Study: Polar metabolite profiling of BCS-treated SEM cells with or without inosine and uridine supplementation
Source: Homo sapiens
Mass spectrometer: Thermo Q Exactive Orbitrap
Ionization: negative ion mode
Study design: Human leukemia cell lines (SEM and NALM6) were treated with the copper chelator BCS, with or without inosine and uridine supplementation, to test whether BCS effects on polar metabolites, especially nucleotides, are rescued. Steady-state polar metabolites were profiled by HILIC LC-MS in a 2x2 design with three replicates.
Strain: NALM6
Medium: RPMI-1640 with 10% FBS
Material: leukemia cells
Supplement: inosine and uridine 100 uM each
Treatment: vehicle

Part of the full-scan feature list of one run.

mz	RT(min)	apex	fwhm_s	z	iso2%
385.062	9.10	1.3e7	49	1	-
111.010	9.10	7.8e6	7	-	-
339.057	9.10	7.2e6	17	1	3
302.533	9.10	3.7e6	15	2	-
94.981	9.10	3.6e6	60	-	-
426.022	9.10	2.9e6	22	1	-
87.009	9.14	2.2e7	9	1	-
85.029	9.14	4.0e6	9	-	-
117.021	9.14	3.6e6	24	1	-
89.024	9.14	2.9e6	5	-	-
426.955	9.18	1.0e7	25	1	9
361.018	9.22	2.0e6	14	1	-
427.054	9.24	3.8e7	24	1	5
165.041	9.24	1.3e7	24	-	-
426.057	9.24	9.7e6	22	-	-
71.014	9.24	2.3e6	7	-	-
75.009	9.24	2.1e6	7	-	-
409.043	9.26	5.7e7	24	1	4
391.032	9.26	2.5e7	27	1	-
408.047	9.26	1.5e7	24	-	-
390.036	9.26	7.0e6	25	-	-
341.073	9.26	4.7e6	28	1	5
419.068	9.28	1.8e7	17	1	4
384.050	9.28	2.2e6	20	-	-
191.021	9.30	1.4e8	24	1	-
147.031	9.30	1.2e8	25	1	-
209.031	9.30	5.2e7	22	1	2
87.009	9.30	3.8e7	10	1	-
401.057	9.30	2.3e7	18	1	4
111.010	9.30	1.7e7	12	1	-
85.029	9.30	7.8e6	9	1	2
83.014	9.30	3.6e6	13	-	-
71.014	9.30	2.5e6	7	-	-
99.009	9.31	1.2e7	16	-	-
129.021	9.33	9.4e7	25	1	1
111.010	9.35	1.8e7	13	1	1
383.047	9.35	1.5e7	20	-	-
101.025	9.35	8.8e6	15	1	-
105.020	9.35	2.6e6	7	-	-
87.009	9.37	3.7e7	10	1	-
193.024	9.37	2.0e6	24	1	-
101.025	9.39	9.1e6	7	1	-
85.029	9.39	7.5e6	15	-	-
277.943	9.41	1.2e7	17	1	11
145.016	9.43	8.2e6	31	1	8
89.024	9.43	2.5e6	30	-	-
75.009	9.45	1.5e7	10	-	-
163.026	9.47	2.6e7	15	1	2
207.015	9.47	2.6e7	16	1	2
425.038	9.49	2.0e7	19	1	-
105.020	9.49	4.7e6	8	-	-
406.031	9.49	4.5e6	20	-	-
407.027	9.51	1.7e7	20	1	-
424.041	9.51	4.7e6	20	-	-
75.009	9.53	1.5e7	9	1	1
127.005	9.53	2.9e6	10	-	-
333.059	9.60	1.9e6	13	1	-
245.971	9.64	7.4e6	14	1	4
96.970	9.66	3.0e6	19	-	-
395.027	9.74	5.6e6	14	1	-
377.017	9.74	5.5e6	14	1	3
177.005	9.74	2.3e6	15	-	-
105.020	9.76	9.9e6	17	1	-
351.038	9.76	4.7e6	13	1	3
94.981	9.76	3.8e6	10	-	-
133.016	9.78	7.2e7	14	1	1
115.005	9.78	7.4e6	15	1	-
333.027	9.78	4.5e6	12	1	3
275.021	9.78	3.9e6	10	1	-
348.026	9.78	2.1e6	15	-	-
349.022	9.80	7.8e6	17	1	3
319.012	9.80	5.9e6	10	1	2
363.001	9.80	2.5e6	12	1	-
361.022	9.80	2.2e6	15	1	-
179.057	9.84	1.5e7	16	1	1
168.992	9.85	2.6e6	12	-	-
99.009	9.89	2.8e6	21	-	-
393.012	9.91	9.2e6	17	1	3
94.981	9.91	4.2e6	31	-	-
170.995	9.93	3.9e6	12	1	-
136.034	9.93	3.0e6	5	-	-
392.016	9.93	2.3e6	19	-	-
135.025	10.05	2.4e6	6	-	-
437.019	10.09	3.4e6	16	1	-
423.052	10.09	2.0e6	28	-	-
129.021	10.11	5.0e6	5	-	-
415.037	10.11	4.5e6	20	1	7
135.031	10.13	5.1e8	21	1	1
207.015	10.13	1.2e8	19	1	2
565.048	10.13	8.1e6	15	1	7
438.982	10.13	2.1e6	13	1	-
423.022	10.15	2.6e8	35	1	3
422.026	10.15	6.4e7	35	-	-
129.021	10.15	5.5e6	15	-	-
257.981	10.15	4.2e6	5	-	-
456.993	10.16	4.2e6	22	1	-
135.026	10.16	3.4e6	20	-	-
735.982	10.20	4.4e6	15	1	19
505.988	10.22	2.8e7	19	1	4
263.475	10.22	7.2e6	17	2	-
426.020	10.22	2.6e6	16	1	-
527.957	10.26	7.9e6	17	1	16
378.036	10.28	3.2e6	31	-	-
127.005	10.28	2.0e6	19	-	-
379.033	10.30	1.3e7	29	1	-
380.064	10.30	2.4e6	17	1	-
363.038	10.38	9.1e6	23	1	-
129.021	10.38	4.4e6	32	-	-
362.041	10.38	2.4e6	23	-	-
335.006	10.61	9.1e6	13	1	4
334.010	10.61	2.1e6	14	-	-
119.000	10.63	9.3e6	13	1	-
136.034	10.65	5.5e6	12	-	-
94.981	10.75	4.0e6	14	-	-
335.043	10.77	6.6e6	18	1	-
136.034	10.79	4.1e6	13	-	-
424.041	10.84	3.7e6	11	-	-
425.038	10.86	1.4e7	12	1	2
88.988	10.86	1.4e7	5	-	-
267.036	10.86	3.4e6	16	1	3
165.041	10.90	1.8e7	18	1	1
209.031	10.90	1.1e7	16	1	2
427.054	10.90	2.4e6	12	1	5
129.021	10.92	3.0e6	16	-	-
304.996	10.96	8.8e6	13	1	2
307.011	10.98	7.5e6	14	1	3
303.999	10.98	2.4e6	13	-	-
306.015	11.02	1.9e6	14	-	-
298.917	11.04	4.3e6	11	-	-
88.988	11.06	6.6e7	11	1	1
220.940	11.06	1.1e7	13	1	3
94.981	11.06	3.7e6	15	-	-
148.956	11.06	2.9e6	13	-	-
133.016	11.06	2.1e6	32	-	-
96.960	11.18	3.0e6	9	-	-
205.000	11.22	7.8e6	16	1	2
129.021	11.24	2.8e6	6	-	-
96.960	11.30	4.2e6	22	-	-
94.981	11.30	3.7e6	9	-	-
409.043	11.32	6.7e6	26	-	-
482.961	11.39	1.2e7	18	1	4
391.033	11.39	4.5e6	28	1	3
504.930	11.39	4.4e6	16	1	14
94.981	11.39	3.7e6	6	-	-
251.962	11.41	2.8e6	16	2	-
191.021	11.43	4.5e7	21	1	1
111.010	11.43	3.9e6	12	1	-
216.015	11.43	1.9e6	22	-	-
154.016	11.45	6.6e6	25	1	1
129.021	11.45	4.3e6	25	-	-
338.989	11.59	2.2e6	21	-	-
96.960	11.61	2.5e6	11	-	-
362.041	11.61	2.3e6	26	-	-
88.988	11.63	2.5e6	6	-	-
94.981	11.69	4.0e6	14	-	-
363.038	11.71	8.7e6	26	-	-
106.997	11.71	2.5e6	6	-	-
481.977	11.73	2.8e6	19	-	-
96.960	11.75	2.2e6	20	-	-
381.048	11.79	2.0e7	19	1	3
380.052	11.81	5.5e6	19	-	-
152.990	11.88	6.6e6	19	1	7
122.992	11.88	2.8e6	15	-	-
151.995	11.88	2.8e6	18	1	30
197.987	11.90	5.4e8	19	1	5
153.998	11.90	1.3e8	19	1	5
124.000	11.90	1.7e7	14	1	5
106.997	11.90	1.2e7	14	1	6
129.021	11.90	8.5e6	15	-	-
173.010	11.90	8.2e6	15	-	-
108.005	11.90	2.9e6	19	1	7
111.010	11.90	2.7e6	26	-	-
110.992	11.90	2.1e6	18	1	-
128.037	11.90	1.9e6	92	-	-
94.981	11.92	4.0e6	16	-	-
197.995	11.94	2.9e6	18	-	-
129.021	12.00	6.3e6	25	-	-
198.004	12.06	3.5e6	69	-	-
213.982	12.20	1.1e7	38	1	5
427.054	12.20	2.5e6	39	1	-
116.984	12.22	1.1e7	13	-	-
337.041	12.28	6.2e6	17	1	3
94.981	12.30	4.1e6	31	-	-
361.041	12.44	2.0e6	17	-	-
312.036	12.46	2.5e6	20	1	-
521.983	12.48	1.9e6	21	1	-
189.005	12.58	1.1e7	14	1	1
198.005	12.58	5.7e6	105	-	-
94.981	12.58	4.0e6	85	-	-
129.021	12.58	2.1e6	10	-	-
347.026	12.71	1.9e7	18	1	3
129.021	12.79	2.1e6	18	-	-
187.967	12.81	2.6e6	16	1	5
127.005	12.93	7.0e6	17	1	1
337.041	13.05	9.1e6	15	1	3
320.062	13.15	2.4e7	12	1	2
302.052	13.15	1.1e7	12	1	2
289.020	13.33	3.9e6	17	1	2
129.021	13.41	2.0e6	80	-	-
347.026	13.75	1.0e7	20	1	3
173.105	14.03	2.8e6	25	1	-
94.981	14.44	3.7e6	23	-	-
229.977	14.71	2.4e6	28	1	1
94.981	14.79	3.7e6	6	-	-
94.981	15.09	3.8e6	35	-	-
410.960	15.11	4.7e7	25	1	8
94.981	15.47	3.8e6	19	-	-
94.981	15.95	3.7e6	11	-	-
94.981	16.07	3.8e6	19	-	-
94.981	16.41	3.8e6	10	-	-
94.981	16.61	3.7e6	13	-	-
94.981	16.75	3.8e6	10	-	-
94.981	17.00	3.7e6	12	-	-
94.981	17.18	3.7e6	12	-	-
